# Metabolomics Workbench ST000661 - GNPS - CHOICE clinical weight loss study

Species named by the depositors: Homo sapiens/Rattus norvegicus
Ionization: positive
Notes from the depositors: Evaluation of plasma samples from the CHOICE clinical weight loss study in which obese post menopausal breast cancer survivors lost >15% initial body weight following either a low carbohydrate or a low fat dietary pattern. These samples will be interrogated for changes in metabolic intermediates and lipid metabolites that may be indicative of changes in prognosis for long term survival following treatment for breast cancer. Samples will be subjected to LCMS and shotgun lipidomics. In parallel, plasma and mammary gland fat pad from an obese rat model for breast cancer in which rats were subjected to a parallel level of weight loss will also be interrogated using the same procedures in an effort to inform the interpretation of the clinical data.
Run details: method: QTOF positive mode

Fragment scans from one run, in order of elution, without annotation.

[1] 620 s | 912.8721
peak_list = [(587.5031, 8), (589.5154, 15), (599.4996, 49), (601.5153, 15), (613.5161, 31), (615.5338, 100), (617.5483, 7), (625.5168, 10), (627.5320, 17), (630.6174, 23), (632.6287, 29), (650.6448, 8), (894.8637, 17), (895.7725, 47)]

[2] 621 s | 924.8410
peak_list = [(313.2555, 16), (315.2671, 5), (339.2889, 11), (575.5015, 46), (577.5168, 78), (601.5172, 18), (603.5325, 47), (625.5173, 95), (627.5327, 36), (651.5324, 100), (653.5480, 5), (889.7630, 6), (907.7728, 81), (921.8691, 7)]

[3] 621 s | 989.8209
peak_list = [(132.9865, 1), (599.5118, 9), (600.5156, 6), (648.5121, 6), (904.6849, 11), (904.7402, 94), (904.7697, 19), (929.6990, 100), (929.7526, 21), (929.7817, 45), (971.9294, 12), (989.8179, 67)]

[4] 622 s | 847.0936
peak_list = [(83.0876, 2), (547.4694, 76), (549.4862, 100), (551.5073, 53), (573.4838, 92), (575.5020, 93), (575.5384, 9), (577.5215, 34), (601.5154, 26), (818.7140, 7)]

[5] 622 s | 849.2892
peak_list = [(239.2372, 2), (265.2514, 1), (313.2734, 2), (549.4869, 51), (550.4902, 1), (551.5024, 36), (552.5051, 1), (573.6812, 1), (575.5022, 100), (576.5073, 3), (577.5176, 34), (578.5211, 1), (603.5336, 8), (831.7416, 3)]

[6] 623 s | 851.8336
peak_list = [(549.4888, 10), (550.4882, 27), (551.4935, 51), (552.5001, 54), (553.5059, 37), (554.5129, 24), (575.5005, 12), (576.5057, 51), (577.5092, 100), (578.5123, 94), (579.5237, 32), (580.5262, 24), (605.5380, 8), (606.5422, 7)]

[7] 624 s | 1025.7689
peak_list = [(116.9700, 7), (168.9859, 5), (195.0353, 100), (879.7328, 11), (880.7444, 21), (965.8004, 8), (1025.7806, 12)]

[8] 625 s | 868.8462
peak_list = [(236.2394, 3), (250.2588, 1), (262.2517, 8), (264.2693, 13), (364.3651, 1), (551.4883, 1), (584.5901, 1), (586.4877, 3), (586.5909, 8), (586.6292, 1), (612.6071, 10), (614.6190, 2), (866.1068, 2), (868.8409, 100)]

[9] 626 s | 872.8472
peak_list = [(263.2736, 4), (313.2727, 6), (339.2870, 5), (551.5010, 5), (573.4849, 30), (575.5034, 100), (575.5419, 4), (577.5136, 17), (590.5779, 5), (599.5014, 64), (601.5165, 38), (855.7396, 24), (855.7909, 4), (872.8540, 23)]

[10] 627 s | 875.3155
peak_list = [(263.2365, 3), (265.2532, 2), (313.2731, 2), (339.2888, 2), (573.4862, 3), (575.5021, 95), (576.5046, 3), (577.5172, 88), (578.5214, 3), (601.5173, 100), (602.5222, 3), (603.5324, 13), (857.7571, 11), (872.0203, 2)]

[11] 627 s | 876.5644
peak_list = [(574.4943, 3), (575.4993, 49), (576.5038, 95), (577.5113, 100), (578.5197, 89), (579.5222, 52), (601.5168, 38), (602.5198, 96), (603.5245, 68), (604.5374, 12), (605.5358, 11), (841.7500, 3), (858.7556, 11), (859.7615, 18)]

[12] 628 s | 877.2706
peak_list = [(263.2352, 3), (264.2409, 4), (575.5004, 24), (576.5046, 72), (577.5090, 100), (578.5208, 70), (579.5237, 73), (580.5300, 3), (601.5160, 17), (602.5195, 70), (603.5229, 93), (604.5344, 10), (605.5397, 12), (859.7618, 20)]

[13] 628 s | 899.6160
peak_list = [(237.0850, 9), (577.5190, 15), (599.4944, 18), (599.5142, 9), (600.5029, 8), (601.5136, 100), (602.5247, 11), (603.5306, 68), (625.5311, 8), (626.5171, 8), (627.5352, 15), (865.7554, 10), (879.7350, 37), (883.7836, 20)]

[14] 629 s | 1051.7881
peak_list = [(116.9712, 8), (134.9790, 1), (168.9829, 2), (184.0729, 1), (195.0358, 92), (195.0616, 1), (601.5293, 6), (893.7155, 2), (893.7432, 7), (893.7792, 7), (905.7490, 8), (1000.8083, 5), (1016.8502, 13), (1051.7742, 100)]

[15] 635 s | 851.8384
peak_list = [(239.2360, 1), (265.2516, 1), (549.4876, 2), (550.4895, 4), (551.5014, 30), (552.5051, 54), (577.5170, 49), (578.5208, 100), (579.5304, 1), (580.5347, 3), (606.5510, 2), (834.7596, 2), (849.0834, 1)]

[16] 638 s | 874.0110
peak_list = [(573.4838, 13), (574.4921, 28), (575.5023, 44), (576.5022, 100), (577.5125, 10), (578.5324, 18), (591.5347, 32), (599.4938, 26), (600.5057, 59), (601.5179, 22), (602.5125, 15), (602.5363, 9), (603.5334, 12), (856.7426, 38)]

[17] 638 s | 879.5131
peak_list = [(239.2351, 4), (265.2518, 8), (575.4998, 26), (577.5148, 100), (578.5199, 39), (579.5243, 67), (580.5314, 9), (581.5402, 6), (603.5297, 86), (604.5362, 22), (605.5381, 33), (606.5399, 6), (876.7834, 6), (877.7858, 6)]

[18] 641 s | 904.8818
peak_list = [(575.5010, 5), (577.5117, 3), (578.5207, 3), (579.5258, 3), (601.5165, 12), (602.5205, 43), (603.5272, 72), (604.5366, 81), (605.5405, 100), (606.5517, 38), (607.5558, 45), (630.5525, 5), (631.5576, 9), (887.7942, 18)]

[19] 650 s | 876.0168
peak_list = [(263.2383, 4), (575.5001, 44), (576.5073, 96), (577.5197, 42), (578.5204, 75), (601.5167, 38), (602.5193, 100), (603.5244, 7), (604.5312, 15), (799.6450, 4), (815.6407, 5), (857.7154, 4), (858.7590, 22), (873.0120, 3)]

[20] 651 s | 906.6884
peak_list = [(577.5169, 12), (578.5192, 3), (579.5240, 4), (603.5306, 38), (604.5370, 53), (605.5432, 100), (606.5509, 79), (607.5560, 81), (608.5646, 7), (609.5692, 4), (631.5568, 6), (632.5689, 4), (633.5766, 13), (904.8275, 3)]

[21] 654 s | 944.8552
peak_list = [(575.5047, 5), (601.5200, 2), (602.5228, 2), (603.5328, 16), (617.5492, 3), (631.5659, 3), (645.5791, 26), (647.5938, 5), (659.5980, 1), (671.5903, 2), (673.6047, 2), (926.9247, 1), (927.8265, 3), (944.8578, 100)]

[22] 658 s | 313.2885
peak_list = [(91.0585, 46), (95.0897, 24), (123.1224, 10), (147.1110, 8), (149.0222, 53), (187.1520, 4), (203.1717, 4), (205.0880, 20), (313.2924, 100)]

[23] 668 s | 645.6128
peak_list = [(121.1014, 2), (257.2242, 6), (277.2717, 15), (369.3502, 12), (495.4227, 2), (645.6148, 100)]

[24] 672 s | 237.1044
peak_list = [(88.9386, 6), (92.9333, 1), (114.9528, 5), (116.9688, 100), (134.9790, 8), (152.9902, 3), (195.0361, 82)]

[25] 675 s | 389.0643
peak_list = [(116.9686, 34), (134.9787, 5), (152.9888, 3), (195.0361, 100), (329.0079, 2), (371.0536, 17), (389.0654, 6)]

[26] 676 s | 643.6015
peak_list = [(83.0931, 2), (449.3478, 3), (643.5973, 100)]

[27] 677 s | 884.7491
peak_list = [(165.0885, 4), (456.3865, 100), (457.0049, 4), (606.5388, 3), (796.6365, 4), (881.9545, 8)]

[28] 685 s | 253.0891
peak_list = [(59.0647, 43), (88.9388, 3), (114.9528, 3), (116.9685, 79), (134.9787, 6), (152.9886, 3), (195.0359, 100), (253.0892, 8)]

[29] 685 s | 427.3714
peak_list = [(104.9966, 3), (185.1196, 83), (217.0181, 100), (224.1331, 18), (232.9885, 63), (233.0087, 23), (262.9885, 20), (367.0139, 52)]

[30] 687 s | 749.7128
peak_list = [(303.2310, 3), (385.2739, 2), (461.2779, 4), (689.6042, 1), (749.7093, 100)]

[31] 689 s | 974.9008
peak_list = [(575.5027, 7), (577.5184, 5), (603.5336, 5), (605.5561, 1), (673.6085, 4), (674.6146, 2), (675.6255, 9), (677.6454, 9), (700.6251, 1), (701.6409, 11), (703.6561, 2), (780.5463, 1), (971.8392, 1), (974.9072, 100)]

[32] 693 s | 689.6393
peak_list = [(124.9711, 1), (137.1357, 1), (149.1329, 1), (184.0776, 3), (377.2582, 2), (591.4933, 9), (591.5294, 1), (591.5637, 2), (629.2046, 1), (629.5331, 13), (647.5341, 2), (648.6138, 2), (689.6398, 100)]

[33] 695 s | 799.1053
peak_list = [(217.0177, 51), (393.0351, 3), (409.7588, 1), (411.0464, 100), (587.0576, 6), (605.0733, 34), (781.0734, 2), (799.1030, 16)]

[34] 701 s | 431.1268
peak_list = [(116.9686, 19), (134.9787, 3), (152.9895, 2), (195.0359, 72), (237.0828, 100)]

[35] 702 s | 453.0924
peak_list = [(217.0171, 31), (258.2510, 1), (259.0642, 100), (259.9764, 1), (453.0935, 26)]

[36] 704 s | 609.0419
peak_list = [(217.0168, 13), (350.9900, 2), (393.0354, 100), (415.2117, 1), (609.0467, 18)]

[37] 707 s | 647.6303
peak_list = [(217.0126, 1), (453.1090, 1), (453.3327, 1), (629.5549, 1), (647.6308, 100)]

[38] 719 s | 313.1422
peak_list = [(59.0672, 3), (65.0423, 1), (91.0560, 84), (104.9950, 1), (105.0305, 6), (149.0231, 100), (205.0867, 25), (239.0669, 3), (253.2153, 3), (269.0372, 10), (313.1430, 29)]

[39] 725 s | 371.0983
peak_list = [(116.9686, 52), (118.9846, 2), (134.9781, 5), (152.9897, 2), (159.0146, 3), (184.8556, 5), (195.0359, 100), (266.9988, 2), (268.9502, 12), (295.0013, 3), (310.9959, 14), (329.0068, 30), (353.0436, 7), (355.0715, 3)]

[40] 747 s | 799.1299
peak_list = [(217.0175, 53), (393.0350, 3), (411.0459, 100), (587.0583, 7), (605.0734, 32), (781.0817, 3)]

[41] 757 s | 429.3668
peak_list = [(116.9686, 20), (128.9673, 6), (157.0002, 14), (165.0910, 48), (193.0195, 25), (193.0565, 7), (195.0363, 62), (217.0160, 9), (235.0662, 60), (237.0833, 18), (310.9956, 8), (329.0059, 20), (371.0547, 100), (429.3709, 95)]

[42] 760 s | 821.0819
peak_list = [(217.0169, 8), (238.9995, 43), (353.0412, 2), (393.0349, 57), (433.0275, 66), (450.9779, 11), (540.8843, 5), (549.4854, 3), (584.9447, 4), (609.0465, 70), (626.9944, 100), (627.0497, 46), (803.0678, 53), (821.0818, 18)]

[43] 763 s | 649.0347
peak_list = [(238.9997, 25), (352.8674, 4), (454.9722, 9), (455.0105, 100), (544.8769, 1), (544.8951, 1), (630.9935, 22), (649.0352, 19)]

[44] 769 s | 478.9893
peak_list = [(128.9545, 5), (238.9991, 8), (314.9853, 86), (315.0093, 4), (396.9885, 100), (397.0227, 6), (478.9947, 94)]

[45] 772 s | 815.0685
peak_list = [(232.9832, 2), (324.9063, 5), (340.9016, 1), (427.0111, 53), (445.0223, 4), (500.9292, 2), (516.9151, 1), (518.9312, 1), (560.9839, 2), (603.0287, 100), (621.0389, 97), (797.0571, 66), (815.0675, 45)]

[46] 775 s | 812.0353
peak_list = [(441.9876, 12), (515.8991, 5), (531.8993, 3), (533.9127, 1), (575.9550, 5), (618.0048, 100), (812.0331, 26)]

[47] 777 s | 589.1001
peak_list = [(201.0433, 26), (219.0557, 2), (395.0723, 100), (395.1012, 7), (464.9767, 3), (589.1014, 39)]

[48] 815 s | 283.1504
peak_list = [(84.0848, 2), (96.9518, 10), (114.9617, 100), (171.0257, 38), (227.0848, 26), (241.1342, 4), (283.1484, 53)]
